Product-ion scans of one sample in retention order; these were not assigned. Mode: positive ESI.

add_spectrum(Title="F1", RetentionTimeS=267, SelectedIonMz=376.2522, msms=[(125.0458,289),(208.1275,467),(209.1107,1780),(210.1171,194),(218.1117,665),(219.0966,281),(275.1628,916),(292.1900,2497),(293.1756,1538),(294.1750,253),(302.1753,2927),(303.1784,701),(358.2404,316),(376.2523,9999)])

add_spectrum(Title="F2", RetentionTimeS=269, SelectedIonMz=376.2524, msms=[(125.0460,454),(126.0300,381),(208.1269,820),(209.1126,2583),(210.1154,292),(218.1116,807),(219.0961,311),(275.1612,1307),(292.1908,2920),(293.1742,1756),(302.1756,3791),(303.1797,316),(358.2448,492),(376.2519,9999)])

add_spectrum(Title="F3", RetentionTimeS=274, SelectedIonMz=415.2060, msms=[(91.0254,320),(107.0583,788),(119.0594,9999),(120.0633,951),(133.0403,484),(135.0564,1684),(168.0560,384),(178.0809,458),(181.0654,875),(194.0754,741),(209.0636,396),(209.1007,2522)])

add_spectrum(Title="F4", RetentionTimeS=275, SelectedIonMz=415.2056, msms=[(91.0247,467),(107.0578,989),(117.0440,349),(119.0592,9999),(120.0628,1177),(135.0562,1575),(168.0596,420),(178.0786,1067),(181.0663,1001),(194.0773,705),(209.0650,546),(209.1000,3537)])

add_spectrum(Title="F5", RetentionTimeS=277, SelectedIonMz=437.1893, msms=[(129.0488,537),(131.0635,523),(141.0678,537),(159.0951,523),(161.0774,552),(161.1108,658),(181.0698,778),(209.0596,792),(209.0993,721),(230.0407,537),(315.2200,566),(369.1828,749),(435.2216,629),(437.1874,9999)])

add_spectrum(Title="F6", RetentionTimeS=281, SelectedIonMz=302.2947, msms=[(88.0468,838),(102.0624,421),(106.0580,902),(257.1294,373),(284.2812,1302),(302.2943,9999)])

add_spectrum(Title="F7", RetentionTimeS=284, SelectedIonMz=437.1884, msms=[(81.0389,465),(95.0568,366),(105.0419,456),(147.0943,406),(159.0914,393),(177.0670,492),(189.1088,438),(189.1437,573),(203.1611,420),(209.1057,582),(261.1758,433),(303.1115,1427),(421.3050,388),(437.1875,9999)])

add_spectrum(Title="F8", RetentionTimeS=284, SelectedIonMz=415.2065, msms=[(107.0591,794),(119.0598,9999),(120.0632,1068),(121.0751,332),(133.0395,561),(135.0569,2181),(209.0987,344)])

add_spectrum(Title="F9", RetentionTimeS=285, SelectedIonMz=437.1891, msms=[(95.0554,712),(119.0576,744),(121.0744,1194),(133.0763,703),(135.0925,662),(163.1239,744),(189.1446,1324),(201.1469,948),(203.1638,1038),(209.1017,1186),(303.1072,1128),(435.2294,662),(435.3026,900),(437.1876,9999)])

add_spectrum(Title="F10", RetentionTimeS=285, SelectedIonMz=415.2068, msms=[(91.0239,744),(93.0424,507),(107.0564,733),(119.0592,9999),(120.0623,1372),(133.0411,1433),(135.0580,1378),(136.0600,689),(147.0939,496),(184.0546,496),(194.0773,507),(209.1009,651),(285.0933,441),(396.3542,606)])

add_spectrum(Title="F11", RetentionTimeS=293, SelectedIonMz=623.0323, msms=[(289.9320,536),(331.9437,942),(351.9521,782),(393.9648,1971),(413.9727,1258),(415.9672,1157),(455.9839,1707),(457.9803,517),(475.9903,1964),(477.9857,3438),(540.0042,8464),(541.0073,1007),(558.0154,2754),(623.0317,9999)])

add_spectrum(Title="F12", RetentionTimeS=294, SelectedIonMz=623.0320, msms=[(289.9316,542),(331.9439,1097),(351.9514,878),(393.9644,2003),(413.9713,1290),(415.9687,1187),(455.9821,1899),(457.9787,573),(475.9897,1871),(477.9854,3809),(540.0043,8892),(541.0053,874),(558.0165,3192),(623.0317,9999)])

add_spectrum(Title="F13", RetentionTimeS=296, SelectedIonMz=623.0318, msms=[(289.9325,621),(331.9439,1343),(351.9503,1000),(393.9643,2197),(413.9706,1472),(415.9667,1273),(455.9825,1932),(457.9783,569),(475.9899,2128),(477.9861,3850),(540.0038,9236),(541.0065,1011),(558.0145,3178),(623.0311,9999)])

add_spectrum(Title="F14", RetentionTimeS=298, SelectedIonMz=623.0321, msms=[(289.9328,736),(331.9445,1333),(351.9503,850),(393.9636,2237),(413.9708,1308),(415.9656,1281),(455.9825,1961),(457.9766,545),(475.9901,2238),(477.9862,3722),(540.0043,9652),(541.0078,1120),(558.0156,3061),(623.0320,9999)])

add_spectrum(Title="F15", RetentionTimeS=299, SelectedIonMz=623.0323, msms=[(289.9314,794),(331.9450,1336),(351.9506,868),(393.9642,2271),(413.9723,1331),(415.9666,1545),(455.9835,1757),(457.9789,794),(475.9907,2354),(477.9851,4017),(540.0048,9952),(541.0060,1104),(558.0164,3230),(623.0322,9999)])

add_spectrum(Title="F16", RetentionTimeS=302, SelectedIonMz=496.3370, msms=[(81.0379,413),(95.0565,534),(104.0795,1979),(109.0735,1087),(121.0750,419),(184.0551,9999),(185.0592,638),(189.1111,504),(313.2671,965),(437.2706,461),(479.2695,413),(493.3273,1329),(494.3216,1214),(496.3371,1664)])

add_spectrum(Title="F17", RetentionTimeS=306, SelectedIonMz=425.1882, msms=[(176.0240,1011),(189.0324,366),(201.0348,1356),(203.0483,1176),(213.0747,399),(216.0589,9999),(217.0634,1907),(231.0839,483),(425.1871,3945)])

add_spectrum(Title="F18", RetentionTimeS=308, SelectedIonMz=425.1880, msms=[(176.0237,1127),(201.0340,1359),(203.0497,1267),(216.0591,9999),(217.0644,1692),(425.1887,3847)])

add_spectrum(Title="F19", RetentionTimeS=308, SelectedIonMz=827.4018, msms=[(216.0595,1017),(217.0659,301),(425.1883,9999),(426.1915,2688),(427.1934,497)])

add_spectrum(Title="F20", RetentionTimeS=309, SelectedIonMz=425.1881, msms=[(176.0239,1199),(201.0342,1291),(203.0507,1116),(216.0591,9999),(217.0637,2055),(231.0828,411),(234.0699,432),(425.1882,4082)])

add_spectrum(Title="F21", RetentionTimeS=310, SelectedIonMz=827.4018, msms=[(216.0590,1004),(217.0671,489),(425.1884,9999),(426.1911,2416),(427.1943,405)])

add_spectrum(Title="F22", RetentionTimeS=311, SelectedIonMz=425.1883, msms=[(109.0745,631),(149.1074,419),(161.1112,509),(163.1262,502),(176.0255,1160),(189.1472,474),(201.0332,1528),(203.0520,1457),(211.1112,482),(216.0590,9999),(217.0620,1477),(231.0825,588),(394.3013,521),(425.1858,3789)])

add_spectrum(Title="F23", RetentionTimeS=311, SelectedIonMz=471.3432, msms=[(107.0579,1916),(121.0753,1871),(133.0776,1756),(135.0924,2536),(175.1274,2658),(177.1446,4311),(187.1288,2367),(189.1451,7797),(191.1628,2185),(201.1454,1914),(203.1618,7631),(205.1408,9999),(409.3415,3779),(471.3436,9555)])

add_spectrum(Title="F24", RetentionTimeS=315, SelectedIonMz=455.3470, msms=[(107.0573,5615),(109.0751,6762),(133.0778,6581),(135.0937,6738),(147.0931,7807),(149.1084,4960),(161.1095,6293),(175.1279,7651),(177.1426,7519),(189.1460,7597),(203.1629,9999),(205.1409,7021),(235.1522,5429),(303.2232,8852)])

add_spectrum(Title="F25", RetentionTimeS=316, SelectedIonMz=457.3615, msms=[(95.0558,1274),(107.0595,2079),(109.0738,2358),(119.0583,1438),(121.0766,1786),(135.0903,1493),(147.0927,1629),(159.0951,1765),(161.1106,1316),(175.1299,2605),(177.1460,1302),(189.1449,2250),(455.3441,1991),(457.3601,9999)])

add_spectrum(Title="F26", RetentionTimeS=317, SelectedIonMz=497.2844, msms=[(137.1074,414),(147.0936,392),(259.1899,443),(325.2024,665),(353.2021,1113),(354.2081,381),(355.2727,375),(371.2140,4714),(372.2178,1227),(463.2726,449),(477.3700,420),(494.3177,835),(495.3353,1800),(497.2840,9999)])

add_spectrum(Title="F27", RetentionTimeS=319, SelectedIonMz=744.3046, msms=[(184.0549,1527),(460.2205,6215),(461.2299,2341),(492.2484,4875),(493.2547,2472),(505.2214,3628),(519.2346,2033),(520.2448,9999),(521.2518,3755),(531.2387,1788),(559.2344,1835),(591.2605,6059),(592.2662,5463),(744.3014,6557)])

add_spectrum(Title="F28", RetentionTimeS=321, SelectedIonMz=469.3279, msms=[(119.0596,867),(133.0771,580),(149.1106,573),(175.1272,881),(189.1446,2199),(190.1511,594),(205.1421,784),(217.1420,1016),(233.1384,1318),(271.1910,648),(423.3201,2339),(424.3219,778),(467.3076,864),(469.3264,9999)])

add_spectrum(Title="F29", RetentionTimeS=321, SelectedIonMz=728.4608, msms=[(155.0856,397),(184.0542,1247),(467.3664,710),(560.3915,540),(561.3947,312),(578.4068,9999),(579.4095,3825),(580.4069,938),(596.4166,7826),(597.4211,3503),(598.4207,1094),(710.4519,1706),(711.4567,925),(728.4602,7641)])

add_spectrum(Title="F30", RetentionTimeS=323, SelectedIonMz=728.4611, msms=[(109.0738,1144),(184.0543,2121),(467.3697,4182),(468.3749,1677),(578.4044,9999),(579.4083,4157),(580.4167,851),(596.4175,8310),(597.4236,3044),(710.4521,1193),(711.4554,1288),(725.4357,593),(725.4800,773),(728.4609,7895)])

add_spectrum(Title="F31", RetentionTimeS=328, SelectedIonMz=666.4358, msms=[(124.9756,328),(184.0539,9999),(185.0583,727),(259.1563,2978),(260.1595,331),(347.2148,458),(385.3395,372),(663.4119,1922),(664.4099,929)])

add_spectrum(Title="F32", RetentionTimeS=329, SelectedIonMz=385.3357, msms=[(83.0543,931),(95.0562,1082),(97.0359,1028),(97.0717,1640),(109.0746,1104),(130.0252,2153),(148.0376,1937),(149.1098,1019),(268.2870,9999),(269.2899,2190),(292.2884,2409),(310.2995,5737),(311.2984,2189),(385.3370,1626)])

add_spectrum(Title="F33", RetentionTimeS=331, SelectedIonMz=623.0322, msms=[(289.9337,522),(331.9443,900),(351.9523,633),(393.9642,1812),(413.9723,1097),(415.9672,1014),(455.9827,1474),(457.9799,544),(475.9899,1734),(477.9843,3228),(540.0044,8216),(541.0074,843),(558.0153,2935),(623.0314,9999)])

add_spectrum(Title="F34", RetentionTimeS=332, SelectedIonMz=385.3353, msms=[(71.0531,840),(83.0553,815),(107.0583,648),(109.0731,753),(121.0747,757),(123.0914,698),(268.2868,9999),(269.2880,1404),(282.3029,774),(292.2874,2241),(310.2999,4890),(311.2961,1935),(324.3155,629),(385.3339,1760)])

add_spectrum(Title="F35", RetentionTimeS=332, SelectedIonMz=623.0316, msms=[(331.9446,991),(351.9514,663),(393.9655,1887),(413.9714,1223),(415.9667,975),(455.9836,1580),(457.9794,598),(475.9907,1878),(477.9854,3237),(540.0042,8689),(541.0079,988),(558.0160,2768),(621.3983,587),(623.0320,9999)])

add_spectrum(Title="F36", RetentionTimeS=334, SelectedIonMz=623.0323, msms=[(289.9317,793),(331.9451,1330),(351.9508,876),(393.9643,2485),(413.9712,1384),(415.9668,1235),(455.9843,2092),(457.9809,668),(475.9908,2394),(477.9853,3497),(540.0046,9219),(541.0058,1121),(558.0157,3363),(623.0321,9999)])

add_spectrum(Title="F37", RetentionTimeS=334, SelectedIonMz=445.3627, msms=[(95.0561,1883),(121.0756,1733),(133.0769,1892),(135.0924,1925),(147.0948,1625),(157.0787,1958),(159.0957,1883),(175.0912,2859),(287.1889,1733),(409.3398,1892),(427.3481,2717),(428.3573,2008),(443.3320,2208),(445.3637,9999)])

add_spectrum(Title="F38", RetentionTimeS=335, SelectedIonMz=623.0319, msms=[(289.9315,755),(331.9451,1258),(393.9643,2006),(413.9714,1256),(415.9677,1374),(455.9819,1705),(475.9899,2041),(477.9855,3593),(540.0044,9087),(541.0074,1081),(545.2177,854),(558.0150,3256),(605.2398,944),(623.0316,9999)])

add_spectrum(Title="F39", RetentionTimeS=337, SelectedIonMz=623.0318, msms=[(331.9441,1247),(393.9642,2402),(413.9699,1510),(415.9664,1459),(455.9828,1884),(475.9906,2413),(477.9855,3670),(540.0046,9574),(541.0067,1309),(545.2159,2418),(558.0151,3089),(573.2117,1341),(605.2385,2480),(623.0317,9999)])

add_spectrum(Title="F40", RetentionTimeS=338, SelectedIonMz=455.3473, msms=[(95.0558,2219),(109.0738,1883),(119.0600,1412),(133.0767,2235),(135.0932,2077),(147.0928,1913),(173.1104,2070),(175.1299,1659),(189.1443,3586),(203.1618,2541),(205.1446,1786),(207.1565,2003),(221.1726,1427),(455.3477,9999)])

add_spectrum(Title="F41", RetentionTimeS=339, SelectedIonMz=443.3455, msms=[(109.0755,715),(119.0594,794),(121.0751,1006),(135.0915,1268),(137.1086,813),(147.0941,1376),(149.1108,788),(159.0951,715),(163.1243,743),(283.2481,908),(340.3129,1208),(440.3842,9999),(441.3880,5829),(443.3402,1483)])

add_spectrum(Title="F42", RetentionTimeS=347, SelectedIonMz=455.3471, msms=[(107.0583,2898),(119.0597,4091),(121.0746,2688),(133.0770,7280),(147.0943,7406),(161.1111,4289),(163.1264,3916),(175.1285,2890),(189.1445,9828),(201.1455,4521),(203.1612,9999),(229.1787,2651),(247.1539,3347),(437.3359,2727)])

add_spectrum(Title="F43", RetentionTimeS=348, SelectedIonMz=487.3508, msms=[(95.0557,261),(285.1751,249),(305.1520,247),(353.2762,300),(381.3059,255),(423.3209,2106),(424.3242,648),(441.3289,302),(469.3274,6913),(470.3302,2420),(471.3333,504),(485.1078,532),(485.3253,447),(487.3567,9999)])

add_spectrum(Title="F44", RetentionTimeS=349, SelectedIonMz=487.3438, msms=[(149.1122,437),(285.1738,779),(331.1790,715),(353.2762,396),(381.2668,483),(381.3045,773),(423.3202,2937),(424.3232,1615),(425.3329,552),(451.3186,448),(469.3271,9999),(470.3299,3947),(485.1074,977),(485.3198,595)])

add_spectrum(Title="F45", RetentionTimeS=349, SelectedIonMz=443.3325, msms=[(95.0550,451),(121.0746,728),(123.0910,424),(145.0800,588),(157.0811,468),(159.0931,570),(161.1096,600),(173.1136,415),(175.1276,448),(201.1456,421),(440.3809,2519),(441.3315,627),(441.3864,1857),(443.3299,9999)])

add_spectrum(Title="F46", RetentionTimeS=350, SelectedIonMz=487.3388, msms=[(137.1088,541),(189.1449,779),(285.1714,562),(333.1920,559),(381.3080,776),(423.3195,2396),(424.3276,764),(425.3402,605),(441.3311,593),(469.3267,9999),(470.3311,3139),(471.3358,556),(485.1065,810),(485.3569,1070)])

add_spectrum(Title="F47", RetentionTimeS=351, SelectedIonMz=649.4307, msms=[(184.0546,1433),(247.1156,375),(494.2301,400),(517.2267,294),(535.2311,306),(575.2236,590),(579.2205,1227),(580.2289,406),(603.2252,340),(622.2372,287),(635.2474,456),(646.3874,493),(647.4174,2124),(649.4278,9999)])

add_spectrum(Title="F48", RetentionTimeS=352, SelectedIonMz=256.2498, msms=[(88.0444,1205),(102.0618,390),(116.0796,224),(130.0973,281),(256.2490,9999)])

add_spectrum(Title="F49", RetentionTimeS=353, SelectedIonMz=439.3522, msms=[(95.0563,1786),(107.0577,1470),(109.0739,1493),(121.0756,1971),(133.0770,1932),(135.0928,2159),(147.0941,1849),(149.1095,1789),(163.1269,1576),(189.1443,4282),(191.1608,5414),(203.1616,9999),(204.1664,1910),(205.1775,1949)])

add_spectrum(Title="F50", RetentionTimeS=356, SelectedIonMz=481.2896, msms=[(355.2155,4628),(356.2201,1307),(357.2223,206),(373.2267,270),(479.3428,324),(481.2887,9999)])

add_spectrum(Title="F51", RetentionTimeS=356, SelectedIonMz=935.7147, msms=[(184.0519,381),(315.2224,310),(355.2152,536),(479.3447,8954),(480.3488,2856),(481.2878,9999),(481.3524,756),(482.2923,2976),(497.3572,684)])

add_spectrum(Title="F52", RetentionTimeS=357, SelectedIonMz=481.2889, msms=[(168.0446,164),(355.2162,4621),(356.2197,1069),(373.2254,149),(479.3100,267),(479.3419,328),(481.2890,9999)])

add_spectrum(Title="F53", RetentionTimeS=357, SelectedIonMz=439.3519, msms=[(95.0562,1515),(119.0595,1899),(121.0754,1763),(133.0773,2355),(135.0930,2617),(147.0939,2368),(149.1094,2370),(161.1108,1979),(163.1274,1517),(189.1457,4423),(191.1606,5346),(203.1621,9999),(204.1653,1629),(205.1787,2780)])

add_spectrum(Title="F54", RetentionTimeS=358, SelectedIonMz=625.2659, msms=[(393.9640,414),(475.9882,387),(477.9863,534),(521.2530,326),(538.2558,1003),(539.2589,407),(540.0037,1322),(558.0132,493),(565.2433,695),(566.2472,472),(622.0289,9999),(623.0319,2641),(625.2653,1771)])

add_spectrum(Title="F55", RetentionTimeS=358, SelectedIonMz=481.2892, msms=[(168.0432,222),(355.2154,4470),(356.2198,1251),(357.2236,169),(373.2289,207),(479.3437,480),(481.2891,9999)])

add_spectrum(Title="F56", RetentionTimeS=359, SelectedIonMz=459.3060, msms=[(107.0578,865),(121.0755,1009),(133.0755,788),(135.0935,850),(147.0956,770),(149.1099,2780),(163.1272,1091),(165.0695,1529),(191.0877,855),(315.2195,2190),(421.3418,1533),(439.3515,944),(456.3507,1063),(457.3459,9999)])

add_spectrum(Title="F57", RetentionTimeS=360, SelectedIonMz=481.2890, msms=[(81.0381,280),(140.0479,674),(153.0688,395),(166.0298,260),(168.0448,1476),(169.0465,267),(355.2155,5068),(356.2221,1002),(415.3493,303),(423.3199,232),(478.3348,3288),(479.2664,241),(479.3421,3288),(481.2888,9999)])

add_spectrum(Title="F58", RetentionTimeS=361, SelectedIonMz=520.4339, msms=[(100.0474,114),(102.0259,357),(149.0358,77),(165.1068,67),(167.0509,94),(477.3323,1437),(478.3350,649),(479.3171,140),(479.3396,158),(480.3455,68),(502.4254,153),(517.3477,164),(518.3467,94),(520.4337,9999)])

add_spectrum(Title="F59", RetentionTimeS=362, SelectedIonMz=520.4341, msms=[(100.0467,148),(102.0260,126),(109.0741,59),(149.0381,64),(205.1050,63),(477.3312,1092),(478.3335,332),(479.3074,181),(479.3478,155),(480.3453,88),(503.4319,60),(517.3563,124),(518.3467,182),(520.4332,9999)])

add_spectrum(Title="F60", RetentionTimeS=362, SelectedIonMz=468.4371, msms=[(85.0335,398),(102.0630,1549),(123.0903,429),(311.2836,6650),(312.2870,1734),(328.3112,2170),(368.3446,9999),(369.3465,3359),(370.3478,426),(453.3302,1532),(454.3363,560),(465.3247,615),(466.3286,737),(468.4369,5385)])

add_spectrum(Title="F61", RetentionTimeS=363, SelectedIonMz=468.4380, msms=[(102.0626,1297),(123.0923,492),(311.2836,6918),(312.2869,1495),(328.3102,1478),(329.3136,373),(368.3451,9999),(369.3484,2966),(370.3490,371),(453.3340,1918),(454.3312,425),(465.3323,402),(466.3352,463),(468.4375,4804)])

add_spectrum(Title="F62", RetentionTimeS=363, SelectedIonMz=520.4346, msms=[(100.0481,111),(102.0261,110),(153.0333,89),(159.0927,74),(463.3129,117),(477.3304,1276),(478.3346,553),(479.3111,430),(480.3164,121),(481.3217,88),(502.4181,96),(517.3521,112),(518.3475,120),(520.4335,9999)])

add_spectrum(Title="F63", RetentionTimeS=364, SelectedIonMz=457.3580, msms=[(95.0562,630),(109.0724,482),(135.0927,597),(161.1099,561),(175.1291,669),(189.1461,441),(191.1608,461),(421.3408,2676),(422.3445,890),(437.3353,2018),(438.3416,801),(439.3161,886),(439.3524,1387),(455.3469,9999)])

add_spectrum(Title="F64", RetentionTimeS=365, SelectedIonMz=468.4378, msms=[(102.0641,1825),(123.0909,1160),(311.2849,6982),(312.2872,1472),(328.3129,1483),(368.3447,9999),(369.3466,3366),(411.3186,438),(412.3736,393),(453.3314,1687),(454.3357,691),(465.3324,552),(466.3294,638),(468.4368,4585)])

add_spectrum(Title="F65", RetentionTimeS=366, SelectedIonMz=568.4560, msms=[(102.0627,709),(123.0914,1147),(311.2843,4299),(312.2857,797),(328.3102,363),(368.3443,9999),(369.3475,2563),(370.3478,425),(394.3585,402),(395.3640,385),(565.4021,340),(565.4406,637),(566.4465,359),(568.4554,3383)])

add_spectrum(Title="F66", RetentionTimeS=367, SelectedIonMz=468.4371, msms=[(84.0505,475),(102.0635,855),(109.0722,388),(123.0905,609),(311.2834,5869),(312.2888,1472),(328.3113,1752),(329.3152,470),(368.3450,9999),(369.3488,3022),(370.3524,451),(453.3298,391),(468.4386,3903)])

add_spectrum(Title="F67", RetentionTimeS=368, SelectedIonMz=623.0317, msms=[(289.9310,649),(331.9468,834),(351.9515,624),(393.9639,1739),(413.9725,1009),(415.9663,1139),(455.9821,1546),(475.9895,1663),(477.9870,3623),(540.0043,8843),(541.0063,1141),(558.0160,2640),(591.2607,480),(623.0319,9999)])

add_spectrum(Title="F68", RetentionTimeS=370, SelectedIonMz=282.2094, msms=[(134.0721,9008),(135.0757,643),(210.1105,950),(211.1180,1501),(282.2094,9999)])

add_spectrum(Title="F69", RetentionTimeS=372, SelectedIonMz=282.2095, msms=[(134.0722,8754),(135.0750,798),(201.0608,300),(210.1100,653),(211.1176,1466),(282.2097,9999)])

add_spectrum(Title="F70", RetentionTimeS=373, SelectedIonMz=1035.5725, msms=[(259.1551,2688),(260.1609,1402),(489.2077,1697),(528.2670,1256),(561.2656,1698),(593.2776,5668),(594.2793,2398),(694.3688,1728),(969.5780,3569),(970.5805,3359),(971.5804,1335),(1002.5722,7553),(1003.5752,4555),(1035.5702,9999)])

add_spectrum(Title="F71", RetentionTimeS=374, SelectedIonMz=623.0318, msms=[(289.9306,652),(331.9431,1209),(351.9495,769),(393.9637,1815),(413.9703,1320),(415.9670,1282),(455.9824,1818),(475.9886,2094),(477.9857,3362),(540.0042,9533),(541.0068,1046),(558.0157,3022),(621.2723,702),(623.0322,9999)])

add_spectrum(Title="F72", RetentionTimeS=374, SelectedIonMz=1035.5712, msms=[(259.1566,2420),(260.1581,1499),(489.2051,1493),(528.2671,1305),(561.2671,1948),(593.2751,5859),(594.2780,2966),(694.3698,1493),(969.5731,3449),(970.5804,3242),(1002.5731,5307),(1003.5799,3596),(1004.5789,1395),(1035.5706,9999)])

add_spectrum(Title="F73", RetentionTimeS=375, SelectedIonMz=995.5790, msms=[(209.0988,1938),(219.0852,1706),(237.0974,9018),(238.0990,2301),(259.1543,9999),(260.1610,1603),(275.1517,1162),(293.1648,3977),(411.2344,1878),(647.3474,1039),(669.4009,1284),(703.4036,5527),(704.4126,1625),(995.5849,1611)])

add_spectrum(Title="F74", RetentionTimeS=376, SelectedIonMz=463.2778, msms=[(95.0586,174),(107.0603,203),(123.0905,164),(138.0265,244),(159.0996,155),(165.0696,408),(168.0454,189),(231.1198,161),(355.2165,4724),(356.2187,1064),(357.2235,318),(461.2840,147),(461.3183,362),(463.2776,9999)])

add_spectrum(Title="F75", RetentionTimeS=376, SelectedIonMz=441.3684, msms=[(95.0556,1389),(107.0583,1282),(109.0737,1650),(121.0760,1139),(133.0778,1268),(135.0922,1618),(145.0779,1131),(161.1115,1155),(175.1269,2044),(177.1438,2973),(219.1573,9999),(220.1621,2163),(405.3451,1139),(439.3138,2221)])

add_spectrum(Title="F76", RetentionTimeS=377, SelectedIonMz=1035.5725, msms=[(123.0889,524),(259.1559,1587),(260.1562,669),(561.2704,633),(591.2542,1900),(592.2618,1452),(593.2741,9999),(594.2740,3733),(595.2781,663),(969.5674,833),(970.5748,923),(1002.5746,1961),(1003.5848,1058),(1035.5712,2624)])

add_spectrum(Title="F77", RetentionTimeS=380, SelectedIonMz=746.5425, msms=[(184.0535,4179),(231.1954,2110),(260.2238,9999),(261.2147,2068),(272.2451,5283),(275.2241,3557),(278.2372,3195),(292.2504,2512),(313.2643,2148),(514.4566,3225),(532.4694,2494),(564.4938,2401),(566.4764,2995),(575.5060,1975)])

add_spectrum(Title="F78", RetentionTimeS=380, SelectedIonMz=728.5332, msms=[(167.1228,1035),(184.0537,9999),(243.1969,968),(260.2240,2695),(261.2147,1020),(272.2456,1195),(276.2196,4448),(277.2174,1028),(294.2300,1709),(314.2563,1001),(514.4597,1474),(532.4713,1627),(548.4644,2408),(549.4669,1291)])

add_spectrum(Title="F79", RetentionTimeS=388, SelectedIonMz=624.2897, msms=[(477.9854,432),(540.0040,1131),(545.2529,650),(558.0164,342),(605.2740,428),(622.0286,9999)])

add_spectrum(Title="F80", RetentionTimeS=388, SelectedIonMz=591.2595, msms=[(145.0051,1505),(168.0446,350),(177.0347,9999),(178.0377,865),(195.0451,384),(262.0552,840),(350.1126,387),(531.2372,590),(532.2438,545),(533.2534,1999),(534.2565,948),(588.4321,401),(589.4103,1399),(591.2598,8412)])

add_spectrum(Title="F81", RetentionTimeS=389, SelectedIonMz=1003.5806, msms=[(259.1557,4255),(260.1610,2230),(529.2775,1115),(694.3676,1423),(935.5734,1187),(937.5822,2693),(938.5921,1711),(968.5623,1932),(969.5667,1192),(970.5820,7231),(971.5908,4301),(972.5932,1341),(1001.5594,2328),(1003.5822,9999)])

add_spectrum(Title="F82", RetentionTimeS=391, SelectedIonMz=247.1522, msms=[(83.0288,377),(124.0616,9999),(125.0655,454),(148.0641,2558),(165.0929,1219)])

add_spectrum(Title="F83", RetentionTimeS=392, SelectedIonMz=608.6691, msms=[(145.0056,2131),(177.0349,9999),(178.0381,996),(278.0904,465),(296.3205,1250),(352.3859,1335),(353.3904,445),(364.1250,369),(460.2230,368),(461.2282,646),(547.2668,5000),(548.2681,1489),(590.6562,495),(608.6689,7742)])

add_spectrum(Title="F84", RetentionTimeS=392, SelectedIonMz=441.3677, msms=[(95.0561,393),(107.0582,404),(109.0736,435),(123.0908,394),(135.0929,545),(137.1082,420),(149.0747,669),(177.1443,467),(189.1441,545),(191.1598,514),(233.1745,733),(287.2248,1216),(423.3600,405),(441.3676,9999)])

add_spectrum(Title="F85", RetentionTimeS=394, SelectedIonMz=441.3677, msms=[(95.0564,389),(109.0737,368),(121.0751,414),(135.0927,633),(137.1089,333),(149.0737,569),(177.1436,367),(189.1451,483),(191.1607,486),(233.1741,635),(235.1540,450),(287.2249,1312),(423.3571,346),(441.3675,9999)])

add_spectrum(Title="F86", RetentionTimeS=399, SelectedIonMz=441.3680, msms=[(95.0565,430),(109.0736,491),(121.0752,472),(135.0924,723),(149.0736,951),(177.1437,509),(189.1451,597),(191.1608,647),(233.1744,735),(235.1535,500),(287.2248,1648),(423.3573,454),(439.3516,2033),(441.3673,9999)])

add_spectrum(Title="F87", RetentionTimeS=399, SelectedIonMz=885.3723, msms=[(119.0598,5585),(441.3676,9999),(442.3719,5053),(443.3726,1182),(515.2399,1280),(575.2622,3354),(649.2133,2158),(689.2423,2624),(690.2485,1132),(767.2908,5078),(768.2939,2178),(807.3228,3667),(808.3250,1730),(885.3715,8730)])

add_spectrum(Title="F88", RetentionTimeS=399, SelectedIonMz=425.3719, msms=[(95.0564,8891),(107.0583,6674),(109.0739,8559),(121.0749,6074),(123.0910,7084),(133.0776,8114),(135.0934,9999),(147.0942,8031),(149.1098,6611),(161.1116,8783),(175.1281,6533),(189.1454,8222),(203.1622,5449),(205.1767,7250)])

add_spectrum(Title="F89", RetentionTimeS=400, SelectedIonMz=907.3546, msms=[(441.3690,281),(471.3401,158),(473.3547,598),(474.3614,160),(575.2673,345),(576.2682,223),(661.2974,220),(662.3071,305),(886.3876,166),(903.5811,380),(904.5756,365),(904.6526,209),(905.6506,261),(907.3547,9999)])

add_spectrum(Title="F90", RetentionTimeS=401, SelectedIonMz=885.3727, msms=[(119.0592,2573),(439.3505,2142),(473.2355,814),(515.2397,2678),(516.2454,997),(547.2684,809),(575.2657,9999),(576.2668,3276),(689.2407,962),(767.2941,1662),(768.2999,926),(807.3223,1208),(869.5627,854),(885.3702,2265)])

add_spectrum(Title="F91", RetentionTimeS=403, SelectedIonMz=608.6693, msms=[(296.3198,1902),(297.3224,584),(300.3181,223),(338.3725,195),(352.3843,2151),(353.3913,476),(355.0565,275),(356.3809,208),(547.2689,563),(590.6581,817),(591.6590,272),(605.4318,264),(606.4410,357),(608.6700,9999)])

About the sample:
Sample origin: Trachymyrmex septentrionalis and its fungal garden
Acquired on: impact HD
Study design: Extracts of Trachymyrmex septentrionalis fungus gardens were collected on sampling trips in New Jersey (2017) and North Carolina (2019) and profiled by LC-MS/MS. The design is observational, comparing sampling region and garden chamber, with blanks, QC and standards included.
Sample: material: fungus garden; latitude and longitude as deposited: 35.86 N, 78.76 W; extract: dichloromethane:methanol 2:1
Study: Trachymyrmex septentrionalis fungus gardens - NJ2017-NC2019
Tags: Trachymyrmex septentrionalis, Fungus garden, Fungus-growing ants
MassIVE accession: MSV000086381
